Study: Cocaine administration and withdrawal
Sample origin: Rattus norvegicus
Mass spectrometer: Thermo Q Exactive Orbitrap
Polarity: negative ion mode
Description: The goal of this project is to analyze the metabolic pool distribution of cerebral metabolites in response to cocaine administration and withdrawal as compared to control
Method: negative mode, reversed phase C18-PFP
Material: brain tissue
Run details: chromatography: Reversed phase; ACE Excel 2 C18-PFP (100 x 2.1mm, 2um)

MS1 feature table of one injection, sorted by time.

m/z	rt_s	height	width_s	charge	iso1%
393.1	333	1.5e4	2	-	-
762.6	333	1.5e4	2	-	-
912.2	333	1.4e4	2	-	-
590.5	333	1.2e4	2	-	-
974.1	333	1.0e4	2	-	-
671.5	333	9.4e3	5	-	-
467.5	333	5.4e3	3	-	-
583.9	334	4.3e4	2	-	-
605.8	334	3.6e4	1	-	-
558.2	334	2.3e4	2	-	-
891.4	334	1.9e4	4	-	-
522.2	334	1.8e4	4	-	-
716.3	334	1.6e4	3	-	-
686.1	334	1.4e4	2	-	-
553.7	334	1.4e4	3	-	-
417.4	334	1.4e4	5	-	-
679.3	334	1.4e4	1	-	-
689.8	334	1.3e4	3	-	-
655.6	334	1.1e4	3	-	-
552.4	334	1.0e4	2	-	-
610.5	334	5.9e3	2	-	-
167.1	334	5.4e3	4	-	-
433.2	334	2.2e4	2	-	-
694.8	334	1.5e4	3	-	-
434.3	334	1.3e4	4	-	-
665.4	334	1.2e4	5	-	-
681.3	334	9.4e3	2	-	-
407.3	334	9.2e3	2	-	-
613.1	334	2.5e4	2	-	-
930.3	334	2.2e4	3	-	-
409.4	334	2.1e4	2	-	-
583.5	334	2.1e4	2	-	-
692.3	334	1.3e4	3	-	-
572.3	334	9.9e3	4	-	-
161.1	334	6.7e3	4	-	-
541.9	335	3.4e4	3	-	-
935.7	335	3.3e4	2	-	-
998.3	335	3.0e4	2	1	68
428.4	335	2.7e4	2	-	-
574.5	335	1.9e4	3	-	-
790.6	335	1.8e4	11	-	-
911.1	335	1.7e4	4	-	-
498.2	335	1.6e4	4	-	-
851.5	335	1.6e4	5	-	-
993.0	335	1.5e4	5	-	-
693.9	335	1.3e4	2	-	-
705.0	335	1.3e4	2	-	-
596.9	335	1.1e4	4	-	-
619.7	335	1.0e4	3	-	-
494.5	335	9.8e3	3	-	-
355.5	335	7.7e3	3	-	-
301.3	335	3.6e4	4	-	-
573.6	335	2.9e4	1	-	-
213.1	335	2.5e4	4	-	-
673.6	335	2.4e4	3	-	-
506.5	335	2.2e4	4	1	26
448.8	335	1.8e4	3	-	-
416.3	335	1.6e4	5	-	-
625.0	335	1.5e4	2	-	-
537.4	335	1.4e4	2	-	-
348.2	335	1.3e4	3	-	-
519.4	335	1.2e4	3	-	-
669.5	335	1.2e4	2	-	-
956.4	335	3.2e4	6	-	-
905.5	335	2.6e4	4	-	-
514.4	335	2.3e4	2	-	-
354.3	335	1.9e4	4	-	-
448.4	335	1.8e4	5	-	-
917.1	335	1.8e4	7	-	-
516.5	335	1.2e4	5	-	-
498.6	335	1.2e4	7	-	-
979.0	335	1.1e4	5	-	-
223.3	335	6.6e3	3	-	-
791.7	336	4.7e4	3	-	-
895.4	336	4.4e4	2	-	-
933.8	336	4.2e4	3	-	-
303.6	336	4.1e4	3	-	-
871.8	336	4.0e4	2	1	45
337.4	336	3.9e4	3	-	-
631.4	336	3.7e4	2	-	-
327.4	336	3.4e4	3	-	-
804.2	336	3.2e4	2	-	-
91.0	336	3.0e4	2	-	-
655.1	336	2.9e4	3	-	-
688.9	336	2.6e4	2	-	-
157.1	336	2.3e4	3	-	-
852.6	336	2.2e4	2	-	-
343.2	336	2.2e4	3	-	-
304.5	336	2.0e4	4	-	-
795.8	336	1.9e4	3	-	-
261.4	336	1.9e4	2	-	-
880.5	336	1.7e4	4	-	-
539.8	336	1.5e4	1	-	-
88.0	336	1.4e4	3	-	-
399.1	336	1.2e4	3	-	-
215.1	336	1.1e4	5	-	-
802.0	336	9.8e3	9	-	-
563.5	336	3.4e4	4	-	-
688.3	336	3.4e4	4	-	-
674.6	336	3.0e4	4	1	61
898.7	336	3.0e4	4	-	-
719.6	336	2.5e4	3	1	60
850.5	336	2.5e4	7	-	-
241.3	336	2.3e4	3	-	-
678.4	336	2.0e4	3	-	-
630.6	336	1.9e4	2	-	-
407.1	336	1.7e4	2	-	-
173.1	336	1.6e4	4	-	-
185.1	336	1.4e4	5	-	-
885.6	336	1.4e4	8	-	-
829.7	336	1.4e4	5	-	-
586.3	336	1.3e4	4	-	-
233.3	336	1.1e4	3	-	-
93.0	336	1.1e4	11	-	-
774.1	336	9.3e3	5	-	-
826.6	336	8.3e3	5	-	-
153.1	336	6.2e3	4	-	-
323.2	337	3.7e4	3	-	-
374.4	337	3.2e4	3	1	32
249.2	337	2.9e4	3	-	-
606.4	337	2.8e4	2	-	-
731.6	337	2.7e4	4	-	-
316.1	337	2.3e4	2	-	-
701.7	337	2.1e4	5	-	-
259.3	337	2.0e4	5	-	-
806.8	337	2.0e4	2	-	-
326.2	337	2.0e4	5	-	-
754.8	337	1.9e4	4	-	-
171.2	337	1.8e4	11	-	-
497.7	337	1.6e4	3	-	-
947.4	337	1.4e4	4	-	-
247.4	337	1.3e4	4	-	-
847.6	337	1.2e4	6	-	-
963.7	337	1.1e4	2	-	-
163.0	337	5.6e3	4	-	-
687.2	337	4.0e4	2	-	-
556.4	337	3.8e4	2	-	-
535.8	337	3.4e4	3	-	-
907.6	337	2.9e4	2	-	-
396.4	337	2.6e4	5	-	-
721.6	337	2.4e4	4	-	-
913.3	337	2.2e4	3	-	-
789.6	337	2.1e4	8	-	-
801.2	337	2.0e4	2	-	-
642.3	337	1.6e4	5	-	-
441.1	337	1.5e4	2	-	-
273.2	337	1.5e4	3	-	-
263.3	337	1.5e4	4	-	-
774.7	337	1.4e4	2	-	-
376.6	337	1.4e4	4	-	-
744.5	337	1.3e4	3	-	-
806.2	337	1.1e4	1	-	-
389.4	337	1.0e4	2	-	-
293.2	337	1.0e4	8	-	-
740.6	337	1.0e4	2	-	-
342.3	337	8.8e3	4	-	-
888.4	338	4.0e4	5	-	-
459.3	338	2.9e4	3	-	-
611.3	338	1.4e4	2	-	-
490.2	338	1.3e4	1	-	-
571.4	338	1.1e4	5	-	-
776.5	338	9.9e3	5	-	-
882.5	338	9.2e3	5	-	-
877.4	338	4.7e4	3	-	-
213.3	338	1.7e4	2	-	-
461.5	338	1.5e4	4	-	-
676.0	338	1.5e4	4	1	53
887.8	338	1.2e4	3	-	-
698.6	338	1.1e4	2	-	-
670.9	338	1.0e4	4	-	-
699.5	338	9.8e3	7	-	-
549.7	338	8.6e3	4	-	-
239.2	338	7.7e3	4	-	-
225.2	338	4.2e4	5	-	-
945.7	338	2.3e4	2	-	-
657.8	338	1.6e4	4	-	-
398.6	338	1.5e4	3	-	-
944.3	338	1.3e4	2	-	-
714.5	338	1.3e4	6	-	-
938.0	338	1.0e4	3	-	-
682.9	338	9.7e3	3	-	-
872.9	338	8.7e3	5	-	-
811.8	338	6.7e3	4	-	-
431.1	338	5.5e3	3	-	-
370.9	339	1.5e4	10	-	-
870.6	339	1.4e4	2	-	-
423.4	339	1.4e4	4	-	-
959.6	339	1.2e4	2	-	-
746.6	339	1.1e4	6	-	-
978.5	339	1.1e4	3	-	-
713.8	339	1.1e4	3	-	-
988.9	339	1.1e4	5	-	-
993.9	339	1.0e4	2	-	-
939.8	339	9.4e3	3	-	-
775.4	339	8.9e3	3	-	-
548.3	339	8.6e3	2	-	-
507.5	339	7.9e3	3	-	-
387.2	339	7.1e3	9	-	-
597.5	339	6.1e3	2	-	-
756.1	339	5.9e3	3	-	-
